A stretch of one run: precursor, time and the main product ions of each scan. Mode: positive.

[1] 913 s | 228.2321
# small peaks (<5%)
71.081 126.057 199.193
# mid-size peaks (5-30%)
100.045 111.085 130.104 155.104 181.185 182.102 186.147 192.181 193.180
# big peaks (>30%)
210.233 211.173

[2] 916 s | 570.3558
# small peaks (<5%)
419.442 507.484
# mid-size peaks (5-30%)
184.019 385.299
# big peaks (>30%)
552.389 553.457

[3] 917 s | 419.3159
# small peaks (<5%)
314.064 356.136 383.347
# mid-size peaks (5-30%)
149.037 265.315 359.274 363.192 374.263 391.345 402.209
# big peaks (>30%)
127.085 275.079 293.234 401.286

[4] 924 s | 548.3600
# small peaks (<5%)
185.037 363.296 443.326 461.308 485.283 528.414
# mid-size peaks (5-30%)
184.046 487.242 503.105 531.361
# big peaks (>30%)
530.362

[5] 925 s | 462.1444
# small peaks (<5%)
113.058 198.007 280.119
# mid-size peaks (5-30%)
100.112 244.996 272.207 290.283 308.295 321.026 322.028 359.030 378.095 433.153
# big peaks (>30%)
434.155

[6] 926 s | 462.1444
# small peaks (<5%)
336.121 401.943 405.137 417.255
# mid-size peaks (5-30%)
308.307 399.123 406.133 433.151 443.678 444.476 445.752
# big peaks (>30%)
434.133 445.105

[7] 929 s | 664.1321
# mid-size peaks (5-30%)
551.378 583.229
# big peaks (>30%)
479.390 533.939 601.274 607.442 608.561 619.439 621.362 628.252 629.648 645.827 646.533 647.550

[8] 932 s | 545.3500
# small peaks (<5%)
99.923 181.083 340.300 368.829 382.110 419.480 496.003
# mid-size peaks (5-30%)
105.110 146.981 185.076 486.256
# big peaks (>30%)
104.107 184.072

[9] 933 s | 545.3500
# small peaks (<5%)
383.450 447.428 517.477
# mid-size peaks (5-30%)
184.089 185.137 464.433 482.465 485.269 486.301 487.324 499.490 500.429
# big peaks (>30%)
527.364 528.414

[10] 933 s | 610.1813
# mid-size peaks (5-30%)
167.055 184.072 239.094 266.997 281.050 344.974 400.983 415.034 418.993
# big peaks (>30%)
149.044 221.083 285.008 299.060 355.068

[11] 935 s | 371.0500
# mid-size peaks (5-30%)
128.996 146.960 194.966 241.200 294.990 311.126 328.305 352.372 354.273
# big peaks (>30%)
259.124 328.998 330.173 353.190 355.056

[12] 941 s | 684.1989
# mid-size peaks (5-30%)
184.073 239.093 281.050 299.060 324.986 355.068 400.982 418.994
# big peaks (>30%)
149.044 221.083 225.042 285.008 341.016 359.027

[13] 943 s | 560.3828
# mid-size peaks (5-30%)
265.143 364.309 461.320 479.401 497.430 499.038 500.289 502.357 504.112 514.822 515.476
# big peaks (>30%)
501.280 542.445 543.424

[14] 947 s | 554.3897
# small peaks (<5%)
326.260 452.277 453.288 495.387
# mid-size peaks (5-30%)
327.313 473.400 491.509 536.404 537.435
# big peaks (>30%)
413.431 496.374 509.435

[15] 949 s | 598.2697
# mid-size peaks (5-30%)
99.026 104.106 117.036 175.015 181.007 184.072 268.997 325.059 347.105 403.169
# big peaks (>30%)
211.017 231.077 441.087 497.150

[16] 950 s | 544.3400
# small peaks (<5%)
284.265 361.270
# big peaks (>30%)
104.107 146.981 184.072 339.288 485.261

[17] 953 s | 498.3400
# mid-size peaks (5-30%)
105.110 186.077 480.334 498.344
# big peaks (>30%)
104.107 184.072 185.076

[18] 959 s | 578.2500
# small peaks (<5%)
102.091 281.983
# mid-size peaks (5-30%)
113.059 184.072 262.939 283.997 294.017 459.246 489.228 507.239 518.318
# big peaks (>30%)
104.106 268.002 322.013

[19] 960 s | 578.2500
# small peaks (<5%)
249.991 293.941 504.338 532.445
# mid-size peaks (5-30%)
488.277 518.332 520.351 533.567 561.293
# big peaks (>30%)
321.945 560.222

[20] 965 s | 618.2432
# mid-size peaks (5-30%)
345.887 479.188 516.398 519.424 555.435 558.246 559.288 573.278
# big peaks (>30%)
225.953 305.975 478.349 574.407 600.235 601.240

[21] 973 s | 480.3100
# small peaks (<5%)
421.252
# mid-size peaks (5-30%)
339.961 420.285 462.315
# big peaks (>30%)
339.285

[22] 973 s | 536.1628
# small peaks (<5%)
104.106
# mid-size peaks (5-30%)
167.054 184.072 221.083 223.062 239.094 326.964 341.016 344.974 359.027
# big peaks (>30%)
149.044 281.050 299.060 415.035

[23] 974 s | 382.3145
# small peaks (<5%)
188.874
# mid-size peaks (5-30%)
100.903 121.087 295.045 324.888
# big peaks (>30%)
103.075

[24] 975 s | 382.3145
# small peaks (<5%)
205.820 308.302 336.359 339.049
# mid-size peaks (5-30%)
212.232 322.294 323.166 338.177 347.281 365.255
# big peaks (>30%)
103.065 175.025 337.289 364.287

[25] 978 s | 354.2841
# mid-size peaks (5-30%)
309.255 336.300
# big peaks (>30%)
103.047 175.054 337.206

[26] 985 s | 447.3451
# mid-size peaks (5-30%)
99.097 149.014 384.287 387.341 389.073 391.230 402.133 403.263 430.252
# big peaks (>30%)
141.039 289.097 307.115 429.385 431.074

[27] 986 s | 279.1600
# small peaks (<5%)
109.142 221.191 233.185 235.272 243.233 251.158
# mid-size peaks (5-30%)
167.046 204.172 261.237 262.088
# big peaks (>30%)
148.950 205.012

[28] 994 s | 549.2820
# mid-size peaks (5-30%)
195.022 277.156 367.228 435.268 468.289 486.444 489.250 490.334 530.524 532.298
# big peaks (>30%)
491.199 493.217 504.367 531.310

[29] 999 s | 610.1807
# small peaks (<5%)
167.055 266.998 344.975
# mid-size peaks (5-30%)
149.044 184.072 221.083 239.094 281.050 285.008 299.061 400.983 415.035 418.993
# big peaks (>30%)
355.068

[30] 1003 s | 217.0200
# small peaks (<5%)
143.014 147.098 189.010
# mid-size peaks (5-30%)
128.985 158.082 159.115 183.229 200.121
# big peaks (>30%)
155.172 157.143 173.124 175.919 199.112

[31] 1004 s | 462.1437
# small peaks (<5%)
100.097 381.216 443.401
# mid-size peaks (5-30%)
308.384 399.253 417.239
# big peaks (>30%)
444.379 445.137

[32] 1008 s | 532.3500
# small peaks (<5%)
514.300
# mid-size peaks (5-30%)
391.333 431.217
# big peaks (>30%)
487.276

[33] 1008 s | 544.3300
# small peaks (<5%)
441.235
# mid-size peaks (5-30%)
184.072 339.288
# big peaks (>30%)
104.107 146.981 485.261

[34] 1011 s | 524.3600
# small peaks (<5%)
339.317 479.183 504.435
# mid-size peaks (5-30%)
185.031 186.030
# big peaks (>30%)
184.044 505.396 506.379

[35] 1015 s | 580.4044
# small peaks (<5%)
439.355 451.355 466.257 517.419 523.408 563.503
# mid-size peaks (5-30%)
433.317 482.513 522.313 535.214 562.429
# big peaks (>30%)
183.995 524.275

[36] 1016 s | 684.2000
# mid-size peaks (5-30%)
149.044 225.042 239.093 281.050 285.009 299.061
# big peaks (>30%)
104.107 221.083 341.016 355.068 359.027 429.087 485.261 544.335

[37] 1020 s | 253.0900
# small peaks (<5%)
125.152 150.980 153.059 179.176 189.173 197.060
# mid-size peaks (5-30%)
169.102 193.092 195.000 207.223 217.138 225.258
# big peaks (>30%)
210.967 235.103

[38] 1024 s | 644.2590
# small peaks (<5%)
505.265 567.153 585.424
# mid-size peaks (5-30%)
225.942 504.395 600.460 627.407
# big peaks (>30%)
626.288

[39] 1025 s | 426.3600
# mid-size peaks (5-30%)
241.132 247.294 255.152 265.245 269.234 283.144 297.263 311.221 363.175 366.367 408.387 409.366
# big peaks (>30%)
367.302 381.288

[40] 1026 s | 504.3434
# small peaks (<5%)
443.304
# mid-size peaks (5-30%)
363.269 446.214 459.179
# big peaks (>30%)
445.263 486.292 487.299

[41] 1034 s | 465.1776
# mid-size peaks (5-30%)
387.238 420.344 433.134 447.354 448.145
# big peaks (>30%)
212.935 258.945 409.093

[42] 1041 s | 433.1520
# small peaks (<5%)
223.067
# mid-size peaks (5-30%)
215.081 245.016 271.156 279.079 322.916 415.245
# big peaks (>30%)
320.992 335.165 377.082

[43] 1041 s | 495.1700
# small peaks (<5%)
99.026
# mid-size peaks (5-30%)
165.030 184.072 209.038 211.018 225.033 243.044 495.170
# big peaks (>30%)
142.992 147.020 195.023 289.005

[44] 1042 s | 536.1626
# mid-size peaks (5-30%)
167.055 184.072 221.083 223.062 326.964 341.016 344.975 359.027 417.855 476.867
# big peaks (>30%)
149.044 281.050 299.060 415.035

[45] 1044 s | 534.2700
# small peaks (<5%)
279.113 288.908
# mid-size peaks (5-30%)
244.996 321.027 335.175 474.868
# big peaks (>30%)
377.089 433.152

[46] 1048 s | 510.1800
# mid-size peaks (5-30%)
148.962 167.009 184.023 222.999 297.033 299.055 371.055 372.070 446.150 464.398 492.342
# big peaks (>30%)
373.099 447.142 465.114

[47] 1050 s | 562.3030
# mid-size peaks (5-30%)
295.218 421.327 475.359 499.338 502.397 504.353 507.268 543.668
# big peaks (>30%)
433.183 503.362 506.425 517.387 544.507 545.405

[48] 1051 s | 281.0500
# small peaks (<5%)
221.139 251.002 266.998
# mid-size peaks (5-30%)
265.019
# big peaks (>30%)
281.050

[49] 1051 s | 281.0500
# small peaks (<5%)
109.075 163.170 165.154 220.154 225.183 262.185
# mid-size peaks (5-30%)
207.133 223.099 235.239 245.172 246.260 264.238
# big peaks (>30%)
221.189 263.164

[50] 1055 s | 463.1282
# mid-size peaks (5-30%)
106.924 131.949 152.161 236.048 241.954 261.707 330.316 343.006 345.279 362.003 402.140
# big peaks (>30%)
113.096 171.137

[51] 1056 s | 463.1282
# mid-size peaks (5-30%)
113.106 171.142 289.075 298.189 307.242 388.145 401.387 408.322 418.494 429.299 445.379
# big peaks (>30%)
419.375 446.303 447.156

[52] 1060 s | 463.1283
# small peaks (<5%)
309.324 427.493 428.404
# mid-size peaks (5-30%)
297.144 365.332 381.245 400.259 403.015 418.419 420.416 444.400 455.664
# big peaks (>30%)
445.379 446.235

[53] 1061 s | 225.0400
# mid-size peaks (5-30%)
95.087 147.043 151.122 182.046 199.968 205.177 207.148
# big peaks (>30%)
105.033 197.095 209.027 211.007

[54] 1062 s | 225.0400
# small peaks (<5%)
151.102 197.184 211.019
# mid-size peaks (5-30%)
123.119 165.013 179.156 183.102 189.180
# big peaks (>30%)
207.095 208.965

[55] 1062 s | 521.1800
# mid-size peaks (5-30%)
147.958 155.832 169.088 185.076 215.274 227.032 248.976 282.205 438.949 478.259 506.026
# big peaks (>30%)
104.107 184.072

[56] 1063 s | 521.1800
# mid-size peaks (5-30%)
459.460 460.482 461.454 463.247 475.349 485.270 488.585 489.443 504.344 504.982
# big peaks (>30%)
184.004 502.363 503.436 513.016

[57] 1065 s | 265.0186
# mid-size peaks (5-30%)
109.039 136.952 149.077 165.174 167.121 177.215 181.141 205.061 207.261 219.250 223.119 229.164 248.164
# big peaks (>30%)
247.174

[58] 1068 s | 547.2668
# mid-size peaks (5-30%)
184.088 293.119 349.372 362.308 442.207 443.281 449.360 484.378 487.277 491.214
# big peaks (>30%)
502.310 528.432 529.341 530.319

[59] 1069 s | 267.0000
# mid-size peaks (5-30%)
123.069 137.100 154.999 169.095 207.092 209.079 211.117 221.153 224.202 225.115 231.142 239.189 248.138
# big peaks (>30%)
249.102

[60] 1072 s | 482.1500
# small peaks (<5%)
180.910 184.104 283.206 339.342 340.282 424.273 462.383
# mid-size peaks (5-30%)
104.132 341.279 419.339 437.316 463.376
# big peaks (>30%)
464.309 465.368

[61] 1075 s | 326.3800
# small peaks (<5%)
163.192 265.709
# mid-size peaks (5-30%)
174.900 183.090 266.319 267.202 268.114 281.202 284.197 285.093 291.253 309.275
# big peaks (>30%)
251.020 308.234

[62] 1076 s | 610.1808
# small peaks (<5%)
184.072 266.998 344.975
# mid-size peaks (5-30%)
100.112 149.044 221.083 239.094 281.050 299.061 400.982 415.034 418.993
# big peaks (>30%)
285.008 355.068

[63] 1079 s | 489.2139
# small peaks (<5%)
431.447 444.308 453.414 470.708
# mid-size peaks (5-30%)
282.122 349.233 401.023 426.322 429.226 471.360 472.386
# big peaks (>30%)
377.163 433.139

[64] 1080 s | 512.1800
# mid-size peaks (5-30%)
299.043 301.105 373.097 374.106 375.100 431.334 455.150 493.379 494.346 495.385
# big peaks (>30%)
449.150 456.131 466.538 467.196

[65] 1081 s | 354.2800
# mid-size peaks (5-30%)
309.294
# big peaks (>30%)
103.053 175.057 266.999 337.273

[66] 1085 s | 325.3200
# big peaks (>30%)
309.962 325.324

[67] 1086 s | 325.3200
# small peaks (<5%)
181.038 195.050 235.164
# mid-size peaks (5-30%)
123.060 151.138 233.191 265.178 267.133 269.168 279.298 280.250 289.291 308.157
# big peaks (>30%)
307.160

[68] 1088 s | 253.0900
# small peaks (<5%)
137.048 151.037 177.049 211.930
# mid-size peaks (5-30%)
169.062 175.062 193.080 194.980 197.127 207.132 217.120 225.132
# big peaks (>30%)
210.940 235.113

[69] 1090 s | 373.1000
# small peaks (<5%)
116.968 270.974 283.047
# mid-size peaks (5-30%)
268.994 284.265 285.008 286.009 301.057
# big peaks (>30%)
283.262 287.005 357.066

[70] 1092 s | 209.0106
# big peaks (>30%)
95.085 107.086 109.100 113.096 130.947 135.116 149.132 151.075 163.111 167.106 173.133 191.107 191.142 191.179

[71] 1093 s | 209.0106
# small peaks (<5%)
97.095 182.078 194.090
# mid-size peaks (5-30%)
121.165 151.150 153.187 163.176 167.098 173.148 181.103
# big peaks (>30%)
191.115 193.013

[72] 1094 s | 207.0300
# mid-size peaks (5-30%)
95.090 125.145 132.952 147.144 149.086 151.037 161.118 165.044 166.102 179.164 193.891 204.112
# big peaks (>30%)
189.091 192.923

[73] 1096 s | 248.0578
# small peaks (<5%)
202.019
# mid-size peaks (5-30%)
160.017 169.026 171.042 188.049 203.011 203.031 204.035 204.100 206.079 223.024 238.967
# big peaks (>30%)
205.027 225.042

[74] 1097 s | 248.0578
# small peaks (<5%)
163.103 178.112 178.923
# mid-size peaks (5-30%)
174.117 188.031 204.030 230.143
# big peaks (>30%)
205.058 207.011

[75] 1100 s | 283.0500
# small peaks (<5%)
169.113 209.132 225.039 241.209 248.221
# mid-size peaks (5-30%)
133.016 177.147 223.042 227.165 237.130 247.226 266.252 267.065
# big peaks (>30%)
265.212

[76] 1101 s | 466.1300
# big peaks (>30%)
95.085 96.084 100.112 123.081 158.032 224.058 255.230 260.871 332.133 370.194 378.095 388.195 434.156 462.890

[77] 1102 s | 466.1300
# small peaks (<5%)
113.092 171.134 239.243 307.082 381.141 430.111
# mid-size peaks (5-30%)
388.237 403.318 409.198 410.110 434.202 448.452 449.339
# big peaks (>30%)
421.340

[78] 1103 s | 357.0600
# small peaks (<5%)
266.999 270.973
# mid-size peaks (5-30%)
268.995 285.009 286.008 296.293
# big peaks (>30%)
287.005

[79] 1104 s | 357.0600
# mid-size peaks (5-30%)
217.055 227.041 266.933 267.933 301.148 312.359 321.241 340.192 341.045
# big peaks (>30%)
114.980 132.933 245.197 268.964 339.165

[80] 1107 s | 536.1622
# mid-size peaks (5-30%)
167.055 173.080 184.072 221.083 223.062 239.094 341.016 344.975 359.027 364.260
# big peaks (>30%)
149.044 281.050 299.060 415.035

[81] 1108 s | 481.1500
# small peaks (<5%)
124.999 241.102
# mid-size peaks (5-30%)
105.110 181.025 184.072
# big peaks (>30%)
104.107 240.098

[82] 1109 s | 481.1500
# small peaks (<5%)
125.079
# mid-size peaks (5-30%)
180.951 184.062 274.054 274.983 340.272 421.349 425.139 435.291 436.452 462.435
# big peaks (>30%)
104.057 240.027 463.318

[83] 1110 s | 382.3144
# small peaks (<5%)
283.298 347.403
# mid-size peaks (5-30%)
153.130 211.139 319.151 322.253 326.353 336.305 346.296 365.252
# big peaks (>30%)
103.048 175.059 337.327 364.276

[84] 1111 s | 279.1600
# small peaks (<5%)
167.122 243.231
# mid-size peaks (5-30%)
148.945 261.170
# big peaks (>30%)
204.997

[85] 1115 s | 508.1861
# small peaks (<5%)
445.830 461.407 489.557
# mid-size peaks (5-30%)
148.950 166.977 223.019 297.041 367.327 421.294 462.470 490.379
# big peaks (>30%)
371.086 445.095 463.113

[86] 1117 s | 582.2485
# mid-size peaks (5-30%)
244.996 321.027
# big peaks (>30%)
377.090 433.152

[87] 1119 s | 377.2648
# small peaks (<5%)
254.981
# mid-size peaks (5-30%)
117.010 175.014 241.061 377.265
# big peaks (>30%)
147.020 165.030 321.027

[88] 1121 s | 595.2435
# mid-size peaks (5-30%)
458.152 478.367 495.300 505.303
# big peaks (>30%)
184.044 431.365 454.338 496.318 497.417 535.230 537.469 576.634 577.498 586.348

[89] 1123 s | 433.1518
# small peaks (<5%)
141.078 289.040 370.283 378.030 425.011
# mid-size peaks (5-30%)
244.927 320.885 322.896 415.318
# big peaks (>30%)
377.085

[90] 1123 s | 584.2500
# small peaks (<5%)
378.092
# mid-size peaks (5-30%)
244.996 321.027 379.095 434.155 435.158
# big peaks (>30%)
377.090 433.152

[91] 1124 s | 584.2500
# small peaks (<5%)
567.478
# mid-size peaks (5-30%)
434.138 435.161 539.152
# big peaks (>30%)
433.189

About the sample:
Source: Mus musculus
Instrument: LTQ Orbitrap Velos
Sample: method: lipidomics LC-MS/MS positive mode, LTQ Orbitrap Velos; time: 1 days; material: lung
Title: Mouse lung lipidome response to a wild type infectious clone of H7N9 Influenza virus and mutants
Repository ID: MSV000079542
